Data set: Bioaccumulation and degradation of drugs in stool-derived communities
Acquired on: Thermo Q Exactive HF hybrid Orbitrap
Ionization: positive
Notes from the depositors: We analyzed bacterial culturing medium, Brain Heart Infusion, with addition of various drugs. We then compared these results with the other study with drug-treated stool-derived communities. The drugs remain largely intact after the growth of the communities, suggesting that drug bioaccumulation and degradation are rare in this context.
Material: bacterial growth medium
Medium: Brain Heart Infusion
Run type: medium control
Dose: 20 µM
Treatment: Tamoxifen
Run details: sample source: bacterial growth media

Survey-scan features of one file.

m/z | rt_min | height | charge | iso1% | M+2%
390.2022 | 1.40 | 4.5e5 | - | - | -
203.1027 | 1.40 | 3.4e5 | - | - | -
169.1336 | 1.41 | 8.3e5 | - | - | -
172.0968 | 1.41 | 7.0e5 | - | - | -
184.0969 | 1.41 | 5.4e5 | - | - | -
273.1597 | 1.41 | 4.0e5 | - | - | -
232.1191 | 1.41 | 3.8e5 | - | - | -
287.1754 | 1.41 | 3.1e5 | - | - | -
316.1293 | 1.42 | 1.5e6 | 1 | 18 | -
193.1336 | 1.42 | 9.5e5 | - | - | -
250.0589 | 1.42 | 7.2e5 | - | - | -
246.1125 | 1.42 | 1.5e6 | 1 | 15 | -
127.0615 | 1.42 | 6.8e5 | - | - | -
254.1024 | 1.42 | 4.2e5 | - | - | -
128.0454 | 1.42 | 4.1e5 | - | - | -
213.1002 | 1.45 | 8.9e5 | 1 | 25 | -
222.0873 | 1.45 | 5.2e5 | - | - | -
311.0738 | 1.45 | 4.3e5 | - | - | -
228.1959 | 1.45 | 3.7e5 | - | - | -
125.0711 | 1.45 | 4.6e6 | - | - | -
74.0969 | 1.45 | 3.3e6 | - | - | -
128.0820 | 1.45 | 3.3e6 | - | - | -
86.0968 | 1.45 | 2.8e6 | - | - | -
413.2395 | 1.45 | 2.1e6 | 1 | 22 | -
215.1024 | 1.45 | 1.9e6 | - | - | -
200.0918 | 1.45 | 1.3e6 | 1 | 12 | -
312.0277 | 1.45 | 1.1e6 | - | - | -
110.0351 | 1.45 | 1.0e6 | - | - | -
142.0976 | 1.45 | 8.6e5 | - | - | -
263.1503 | 1.45 | 5.5e5 | - | - | -
338.3417 | 1.45 | 4.7e5 | - | - | -
435.2215 | 1.46 | 1.5e6 | - | - | -
430.2666 | 1.46 | 6.3e5 | 1 | 26 | -
240.0841 | 1.46 | 5.8e5 | - | - | -
299.0325 | 1.46 | 4.9e5 | - | - | -
445.1806 | 1.46 | 4.2e5 | - | - | -
244.1181 | 1.46 | 4.1e5 | - | - | -
453.2708 | 1.46 | 3.5e5 | - | - | -
104.1073 | 1.47 | 2.1e6 | - | - | -
384.3472 | 1.47 | 6.4e5 | - | - | -
202.1802 | 1.47 | 3.9e5 | - | - | -
417.1414 | 1.47 | 3.8e5 | - | - | -
225.1597 | 1.47 | 1.2e6 | 1 | 17 | -
248.1024 | 1.47 | 1.1e6 | - | - | -
127.0616 | 1.48 | 8.7e5 | - | - | -
395.1595 | 1.48 | 6.6e5 | - | - | -
218.1023 | 1.49 | 4.3e6 | 1 | 12 | -
61.0402 | 1.49 | 1.7e6 | - | - | -
222.0198 | 1.49 | 7.8e5 | - | - | -
123.0918 | 1.49 | 3.0e6 | - | - | -
178.0975 | 1.49 | 1.4e6 | 1 | 10 | -
127.0391 | 1.49 | 1.1e6 | - | - | -
206.0458 | 1.50 | 1.7e6 | - | - | -
111.0555 | 1.50 | 1.5e6 | - | - | -
186.0760 | 1.50 | 7.0e5 | - | - | -
130.0864 | 1.51 | 2.4e6 | - | - | -
312.1342 | 1.51 | 1.9e6 | - | - | -
181.0608 | 1.51 | 1.2e6 | - | - | -
572.3079 | 1.51 | 7.8e5 | - | - | -
218.0847 | 1.51 | 7.7e5 | - | - | -
307.1500 | 1.51 | 6.2e5 | - | - | -
267.0774 | 1.51 | 1.1e6 | - | - | -
104.1073 | 1.54 | 4.2e6 | 1 | 7 | -
130.0864 | 1.54 | 3.5e6 | 1 | 7 | -
246.0990 | 1.54 | 3.4e6 | 1 | 8 | -
154.0863 | 1.54 | 2.9e6 | 1 | 9 | -
267.1452 | 1.54 | 2.8e6 | 1 | 15 | -
118.1228 | 1.54 | 1.7e6 | - | - | -
247.0913 | 1.54 | 1.5e6 | - | - | -
181.0971 | 1.54 | 1.4e6 | 1 | 10 | -
142.1227 | 1.54 | 1.0e6 | - | - | -
332.2002 | 1.54 | 8.8e5 | 1 | 22 | -
198.0873 | 1.54 | 7.3e5 | - | - | -
150.0914 | 1.54 | 7.3e5 | - | - | -
287.1634 | 1.54 | 6.3e5 | - | - | -
158.1540 | 1.54 | 6.1e5 | - | - | -
290.1533 | 1.54 | 5.2e5 | - | - | -
558.2924 | 1.54 | 4.3e5 | - | - | -
537.5354 | 1.55 | 4.1e5 | - | - | -
151.1230 | 1.55 | 3.5e5 | - | - | -
426.1905 | 1.56 | 7.6e5 | - | - | -
191.0485 | 1.56 | 3.1e6 | 1 | 7 | -
230.0482 | 1.56 | 1.4e6 | - | - | -
134.0965 | 1.56 | 5.8e5 | - | - | -
61.2732 | 1.56 | 3.8e5 | - | - | -
433.1753 | 1.56 | 3.2e5 | - | - | -
256.1179 | 1.56 | 3.2e5 | - | - | -
154.0975 | 1.57 | 1.7e6 | 1 | 9 | -
145.0761 | 1.57 | 1.5e6 | - | - | -
144.1019 | 1.57 | 9.6e5 | - | - | -
225.1233 | 1.57 | 8.8e5 | - | - | -
366.1847 | 1.57 | 8.3e5 | - | - | -
305.1529 | 1.57 | 5.4e5 | - | - | -
71.0860 | 1.57 | 5.1e5 | - | - | -
224.9957 | 1.57 | 4.9e5 | - | - | -
273.1235 | 1.57 | 4.1e5 | - | - | -
196.0969 | 1.57 | 3.8e5 | - | - | -
121.0762 | 1.58 | 2.0e6 | 1 | 9 | -
61.0402 | 1.58 | 1.8e6 | - | - | -
130.1227 | 1.58 | 9.8e5 | - | - | -
174.0761 | 1.58 | 3.2e5 | - | - | -
319.1184 | 1.59 | 4.6e6 | 1 | 8 | 4
98.0968 | 1.59 | 1.4e6 | - | - | -
380.1500 | 1.59 | 1.3e6 | 1 | 17 | -
101.1076 | 1.59 | 1.1e6 | - | - | -
261.1445 | 1.59 | 6.5e5 | - | - | -
230.1399 | 1.59 | 5.8e5 | - | - | -
94.0655 | 1.60 | 4.7e6 | 1 | 7 | -
148.0968 | 1.60 | 3.5e6 | 1 | 7 | -
138.0914 | 1.60 | 9.3e5 | - | - | -
257.1283 | 1.60 | 8.8e5 | - | - | -
228.1342 | 1.60 | 6.7e5 | - | - | -
361.1732 | 1.60 | 4.9e5 | - | - | -
310.1762 | 1.60 | 3.4e5 | - | - | -
60.0449 | 1.61 | 3.7e6 | - | - | -
211.1077 | 1.61 | 1.9e6 | 1 | 10 | 8
417.0956 | 1.61 | 7.7e5 | - | - | -
374.2284 | 1.61 | 3.9e5 | - | - | -
385.1828 | 1.61 | 3.2e5 | - | - | -
192.1496 | 1.61 | 3.2e5 | - | - | -
141.1023 | 1.62 | 3.0e6 | 1 | 11 | -
140.0819 | 1.62 | 2.2e6 | - | - | -
237.1598 | 1.62 | 1.6e6 | 1 | 18 | -
570.3135 | 1.62 | 1.4e6 | 1 | 30 | -
209.1285 | 1.62 | 1.3e6 | - | - | -
212.1281 | 1.62 | 1.2e6 | - | - | -
155.1178 | 1.62 | 9.1e5 | - | - | -
259.1441 | 1.62 | 7.9e5 | - | - | -
623.3400 | 1.62 | 7.8e5 | - | - | -
239.1754 | 1.62 | 6.2e5 | - | - | -
185.0921 | 1.62 | 5.7e5 | - | - | -
345.2134 | 1.62 | 5.1e5 | - | - | -
215.9955 | 1.62 | 4.8e5 | - | - | -
136.5077 | 1.62 | 4.7e5 | - | - | -
201.0870 | 1.62 | 4.6e5 | - | - | -
135.6174 | 1.62 | 4.3e5 | - | - | -
331.2242 | 1.62 | 4.2e5 | - | - | -
194.0813 | 1.62 | 4.1e5 | - | - | -
98.0716 | 1.62 | 3.7e5 | - | - | -
126.0745 | 1.62 | 3.6e5 | - | - | -
423.1319 | 1.62 | 3.4e5 | - | - | -
463.2413 | 1.62 | 2.2e6 | 1 | 25 | -
195.1493 | 1.62 | 1.8e6 | 1 | 14 | -
315.1451 | 1.62 | 1.2e6 | - | - | -
232.1445 | 1.62 | 1.1e6 | - | - | -
374.1743 | 1.62 | 9.2e5 | - | - | -
343.0587 | 1.62 | 8.2e5 | - | - | -
439.2551 | 1.62 | 7.0e5 | 1 | 26 | -
204.0867 | 1.62 | 6.1e5 | - | - | -
265.1174 | 1.62 | 5.9e5 | - | - | -
316.1497 | 1.62 | 5.7e5 | - | - | -
384.0852 | 1.62 | 5.4e5 | - | - | -
236.1644 | 1.62 | 4.6e5 | - | - | -
202.1438 | 1.62 | 4.4e5 | - | - | -
103.0545 | 1.62 | 4.4e5 | - | - | -
250.1286 | 1.62 | 4.1e5 | - | - | -
379.1062 | 1.62 | 3.8e5 | - | - | -
592.2951 | 1.62 | 3.8e5 | - | - | -
350.1691 | 1.62 | 3.7e5 | - | - | -
210.0584 | 1.62 | 3.2e5 | - | - | -
86.0968 | 1.63 | 3.1e6 | - | - | -
338.0797 | 1.63 | 1.2e6 | - | - | -
197.1285 | 1.63 | 1.2e6 | 1 | 15 | -
277.0132 | 1.63 | 1.2e6 | - | - | -
113.1075 | 1.63 | 7.9e5 | - | - | -
364.2230 | 1.63 | 6.7e5 | - | - | -
376.1867 | 1.63 | 6.0e5 | - | - | -
60.7838 | 1.63 | 4.6e5 | - | - | -
538.3234 | 1.63 | 4.4e5 | - | - | -
315.1705 | 1.63 | 4.2e5 | - | - | -
383.1674 | 1.63 | 3.8e5 | - | - | -
302.1710 | 1.63 | 3.6e5 | - | - | -
166.0724 | 1.63 | 3.5e5 | - | - | -
119.0354 | 1.64 | 1.0e6 | - | - | -
284.1605 | 1.64 | 9.9e5 | - | - | -
360.2128 | 1.64 | 7.9e5 | - | - | -
539.1798 | 1.64 | 6.5e5 | - | - | -
60.7828 | 1.64 | 5.9e5 | - | - | -
536.3080 | 1.64 | 4.6e5 | - | - | -
222.1125 | 1.64 | 4.6e6 | 1 | 14 | -
195.1129 | 1.64 | 2.3e6 | 1 | 14 | -
165.1023 | 1.64 | 1.3e6 | - | - | -
507.2429 | 1.64 | 1.2e6 | 1 | 25 | -
271.1656 | 1.64 | 8.0e5 | 1 | 19 | -
235.9866 | 1.64 | 7.9e5 | - | - | -
281.0333 | 1.64 | 6.9e5 | - | - | -
115.0868 | 1.64 | 6.9e5 | - | - | -
116.1072 | 1.64 | 6.1e5 | - | - | -
287.0696 | 1.64 | 5.7e5 | - | - | -
117.0660 | 1.64 | 4.3e5 | - | - | -
244.1310 | 1.64 | 4.3e5 | - | - | -
327.0082 | 1.64 | 4.1e5 | - | - | -
148.0870 | 1.64 | 4.0e5 | - | - | -
139.9633 | 1.64 | 3.7e5 | - | - | -
450.1988 | 1.64 | 3.5e5 | - | - | -
146.0964 | 1.64 | 3.5e5 | - | - | -
781.3050 | 1.64 | 3.5e5 | - | - | -
354.1343 | 1.65 | 3.0e6 | 1 | 16 | -
227.1501 | 1.65 | 1.3e6 | - | - | -
428.2140 | 1.65 | 1.0e6 | 1 | 33 | -
340.1690 | 1.65 | 7.6e5 | - | - | -
154.1057 | 1.65 | 6.8e5 | - | - | -
275.1603 | 1.65 | 6.0e5 | - | - | -
272.1606 | 1.65 | 5.0e5 | - | - | -
352.1730 | 1.65 | 3.5e5 | - | - | -
482.1334 | 1.65 | 3.5e5 | - | - | -
158.0925 | 1.66 | 5.7e5 | - | - | -
541.1229 | 1.66 | 5.6e5 | - | - | -
457.2657 | 1.66 | 4.2e5 | - | - | -
97.0764 | 1.67 | 2.9e6 | 1 | 7 | -
372.2323 | 1.67 | 2.8e6 | 1 | 25 | -
179.1179 | 1.67 | 9.3e5 | 1 | 15 | -
171.1127 | 1.67 | 8.5e5 | - | - | -
285.1438 | 1.67 | 6.3e5 | - | - | -
415.1977 | 1.67 | 4.3e5 | - | - | -
186.0873 | 1.67 | 4.5e6 | 1 | 8 | -
379.1724 | 1.67 | 2.2e6 | 1 | 16 | -
169.0608 | 1.67 | 1.9e6 | 1 | 10 | -
258.1349 | 1.67 | 1.5e6 | - | - | -
241.0618 | 1.67 | 9.8e5 | - | - | -
181.9883 | 1.67 | 5.7e5 | - | - | -
253.1547 | 1.67 | 5.5e5 | - | - | -
99.0556 | 1.67 | 5.3e5 | - | - | -
92.0373 | 1.67 | 4.7e5 | - | - | -
207.1127 | 1.67 | 3.2e5 | - | - | -
229.1183 | 1.68 | 2.0e6 | 1 | 13 | -
189.1134 | 1.68 | 5.5e5 | - | - | -
355.1184 | 1.68 | 4.8e5 | - | - | -
377.1003 | 1.68 | 4.7e5 | - | - | -
322.1261 | 1.68 | 3.9e5 | - | - | -
381.0491 | 1.68 | 3.9e5 | - | - | -
119.0163 | 1.68 | 3.7e5 | - | - | -
273.0844 | 1.69 | 4.2e6 | 1 | 11 | -
159.0278 | 1.69 | 4.2e6 | 1 | 5 | -
345.0017 | 1.69 | 1.4e6 | - | - | -
295.0664 | 1.69 | 1.1e6 | - | - | -
175.0017 | 1.69 | 9.9e5 | - | - | -
245.0770 | 1.69 | 8.6e5 | - | - | -
111.0555 | 1.69 | 3.3e6 | - | - | -
278.1136 | 1.69 | 3.0e6 | 1 | 12 | -
155.0815 | 1.69 | 2.9e6 | - | - | -
192.1595 | 1.69 | 2.9e6 | 1 | 9 | -
138.0429 | 1.69 | 2.8e6 | - | - | -
102.1029 | 1.69 | 2.7e6 | - | - | -
113.0348 | 1.69 | 2.6e6 | - | - | -
213.1234 | 1.69 | 1.8e6 | 1 | 18 | -
236.9706 | 1.69 | 1.3e6 | - | - | -
217.1183 | 1.69 | 1.2e6 | - | - | -
128.0820 | 1.69 | 1.0e6 | - | - | -
277.9972 | 1.69 | 7.0e5 | - | - | -
302.1136 | 1.69 | 6.7e5 | - | - | -
340.0226 | 1.69 | 6.2e5 | - | - | -
257.1497 | 1.69 | 6.0e5 | - | - | -
216.1019 | 1.69 | 5.8e5 | - | - | -
370.2164 | 1.69 | 5.5e5 | - | - | -
95.0495 | 1.69 | 4.6e5 | - | - | -
435.0346 | 1.69 | 4.2e5 | - | - | -
188.0918 | 1.69 | 4.0e5 | - | - | -
110.5220 | 1.69 | 3.9e5 | - | - | -
110.0351 | 1.69 | 3.6e5 | - | - | -
211.0900 | 1.69 | 3.1e5 | - | - | -
215.0931 | 1.70 | 4.2e6 | - | - | -
118.0653 | 1.70 | 2.8e6 | - | - | -
120.0558 | 1.70 | 2.7e6 | 1 | 5 | -
100.0760 | 1.70 | 1.9e6 | - | - | -
118.1228 | 1.70 | 1.9e6 | - | - | -
170.0924 | 1.70 | 8.0e5 | - | - | -
221.1284 | 1.70 | 4.8e5 | - | - | -
152.0706 | 1.70 | 3.8e5 | - | - | -
260.1856 | 1.70 | 3.5e5 | - | - | -
146.0713 | 1.71 | 3.3e6 | 1 | 13 | -
254.1232 | 1.71 | 2.3e6 | - | - | -
103.1314 | 1.71 | 1.1e6 | - | - | -
225.1597 | 1.71 | 8.6e5 | - | - | -
259.0792 | 1.71 | 8.5e5 | - | - | -
486.1765 | 1.71 | 8.0e5 | - | - | -
297.1456 | 1.71 | 7.8e5 | - | - | -
566.0931 | 1.71 | 7.5e5 | - | - | -
267.1703 | 1.71 | 7.0e5 | - | - | -
163.0866 | 1.71 | 6.9e5 | - | - | -
185.1284 | 1.71 | 6.8e5 | - | - | -
130.1591 | 1.71 | 5.9e5 | - | - | -
451.1604 | 1.71 | 5.2e5 | - | - | -
182.1038 | 1.71 | 5.2e5 | - | - | -
125.1075 | 1.71 | 4.6e5 | - | - | -
137.4966 | 1.71 | 3.2e5 | - | - | -
212.0740 | 1.71 | 3.1e5 | - | - | -
74.0969 | 1.71 | 4.4e6 | - | - | -
67.0264 | 1.71 | 3.8e6 | - | - | -
128.1071 | 1.71 | 2.8e6 | - | - | -
116.1435 | 1.71 | 2.7e6 | - | - | -
144.0808 | 1.71 | 2.6e6 | - | - | -
100.1124 | 1.71 | 2.6e6 | - | - | -
284.1394 | 1.71 | 2.5e6 | - | - | -
363.0498 | 1.71 | 2.1e6 | - | - | -
211.1441 | 1.71 | 1.3e6 | - | - | -
181.1335 | 1.71 | 1.3e6 | - | - | -
458.0619 | 1.71 | 1.0e6 | - | - | -
161.1074 | 1.71 | 1.0e6 | - | - | -
60.0813 | 1.71 | 9.0e5 | - | - | -
237.0966 | 1.71 | 8.0e5 | - | - | -
163.0603 | 1.71 | 7.1e5 | - | - | -
324.2280 | 1.71 | 5.8e5 | - | - | -
67.2761 | 1.71 | 5.7e5 | - | - | -
230.1288 | 1.71 | 5.6e5 | - | - | -
149.0233 | 1.71 | 5.4e5 | - | - | -
195.0989 | 1.71 | 5.3e5 | - | - | -
210.1349 | 1.71 | 4.9e5 | - | - | -
134.0713 | 1.71 | 4.9e5 | - | - | -
213.1345 | 1.71 | 4.9e5 | - | - | -
165.0790 | 1.71 | 4.2e5 | - | - | -
101.0342 | 1.71 | 4.1e5 | - | - | -
133.0609 | 1.71 | 4.1e5 | - | - | -
186.1489 | 1.71 | 3.9e5 | - | - | -
243.1160 | 1.71 | 3.5e5 | - | - | -
368.0288 | 1.72 | 2.9e6 | - | - | -
158.0270 | 1.72 | 1.1e6 | - | - | -
274.2741 | 1.72 | 8.1e5 | - | - | -
301.1545 | 1.72 | 5.0e5 | - | - | -
314.2228 | 1.72 | 3.7e5 | - | - | -
160.1081 | 1.73 | 1.8e6 | - | - | -
319.1612 | 1.73 | 9.9e5 | - | - | -
113.7250 | 1.73 | 9.9e5 | - | - | -
350.1555 | 1.73 | 9.3e5 | - | - | -
269.3383 | 1.73 | 8.6e5 | - | - | -
266.8782 | 1.73 | 8.1e5 | - | - | -
245.1283 | 1.73 | 7.2e5 | - | - | -
180.1019 | 1.73 | 4.9e5 | - | - | -
222.0848 | 1.73 | 4.3e5 | - | - | -
237.1232 | 1.73 | 3.5e5 | - | - | -
313.1618 | 1.73 | 1.2e6 | - | - | -
467.1997 | 1.73 | 1.1e6 | - | - | -
382.1660 | 1.73 | 9.4e5 | - | - | -
144.1132 | 1.73 | 7.4e5 | - | - | -
522.1030 | 1.74 | 1.6e6 | 1 | 39 | -
229.0972 | 1.74 | 1.2e6 | - | - | -
136.0756 | 1.74 | 1.1e6 | - | - | -
309.2281 | 1.74 | 5.5e5 | - | - | -
156.1383 | 1.74 | 4.6e5 | - | - | -
147.1128 | 1.74 | 4.1e5 | - | - | -
589.1196 | 1.74 | 1.3e6 | - | - | -
201.0869 | 1.74 | 1.1e6 | - | - | -
186.1237 | 1.74 | 6.5e5 | - | - | -
67.2771 | 1.74 | 4.8e5 | - | - | -
230.1440 | 1.75 | 3.6e6 | - | - | -
268.1810 | 1.75 | 1.3e6 | - | - | -
213.0869 | 1.75 | 1.1e6 | - | - | -
296.0328 | 1.75 | 8.0e5 | - | - | -
124.0757 | 1.75 | 6.1e5 | - | - | -
89.0601 | 1.75 | 6.1e5 | - | - | -
251.1756 | 1.75 | 5.9e5 | - | - | -
113.0711 | 1.75 | 3.9e5 | - | - | -
98.5123 | 1.76 | 2.7e6 | - | - | -
81.0174 | 1.76 | 1.7e6 | - | - | -
96.0640 | 1.76 | 1.2e6 | - | - | -
268.0771 | 1.76 | 9.7e5 | - | - | -
195.1604 | 1.76 | 9.6e5 | - | - | -
141.0005 | 1.76 | 8.5e5 | - | - | -
269.1859 | 1.76 | 6.8e5 | - | - | -
435.0819 | 1.76 | 1.9e6 | - | - | -
113.7255 | 1.76 | 1.7e6 | - | - | -
440.1083 | 1.77 | 8.9e5 | - | - | -
255.0173 | 1.77 | 8.4e5 | - | - | -
327.0497 | 1.77 | 7.0e5 | - | - | -
104.0706 | 1.78 | 1.4e6 | - | - | -
136.0481 | 1.78 | 1.4e6 | - | - | -
171.1492 | 1.78 | 1.1e6 | - | - | -
89.0423 | 1.79 | 3.7e6 | - | - | -
106.0688 | 1.79 | 3.1e6 | - | - | -
292.1290 | 1.79 | 1.1e6 | - | - | -
261.1445 | 1.79 | 1.0e6 | - | - | -
224.0116 | 1.79 | 4.4e5 | - | - | -
167.1178 | 1.80 | 4.5e6 | 1 | 18 | -
102.0916 | 1.80 | 3.4e6 | - | - | -
103.8097 | 1.80 | 2.0e6 | - | - | -
127.0868 | 1.80 | 8.8e5 | - | - | -
181.9880 | 1.80 | 5.8e5 | - | - | -
312.1917 | 1.80 | 2.1e6 | - | - | -
164.0567 | 1.80 | 8.6e5 | - | - | -
146.9803 | 1.80 | 6.2e5 | - | - | -
175.1190 | 1.81 | 8.7e5 | - | - | -
247.1188 | 1.81 | 7.1e5 | - | - | -
60.0814 | 1.82 | 1.8e6 | - | - | -
216.0855 | 1.82 | 1.7e6 | - | - | -
113.9640 | 1.82 | 1.5e6 | - | - | -
328.9154 | 1.82 | 1.0e6 | - | - | -
112.0870 | 1.82 | 7.5e5 | - | - | -
89.5072 | 1.82 | 7.4e5 | - | - | -
148.1139 | 1.82 | 6.5e5 | - | - | -
139.1230 | 1.82 | 6.2e5 | - | - | -
186.9809 | 1.82 | 5.8e5 | - | - | -
188.1281 | 1.82 | 4.6e6 | - | - | -
207.2067 | 1.82 | 3.0e6 | - | - | -
81.0339 | 1.82 | 2.6e6 | - | - | -
103.8103 | 1.82 | 2.3e6 | - | - | -
289.0118 | 1.82 | 7.4e5 | - | - | -
104.4054 | 1.83 | 2.4e6 | - | - | -
149.0234 | 1.83 | 5.4e5 | - | - | -
251.1754 | 1.84 | 1.7e6 | - | - | -
139.0866 | 1.84 | 4.3e6 | - | - | -
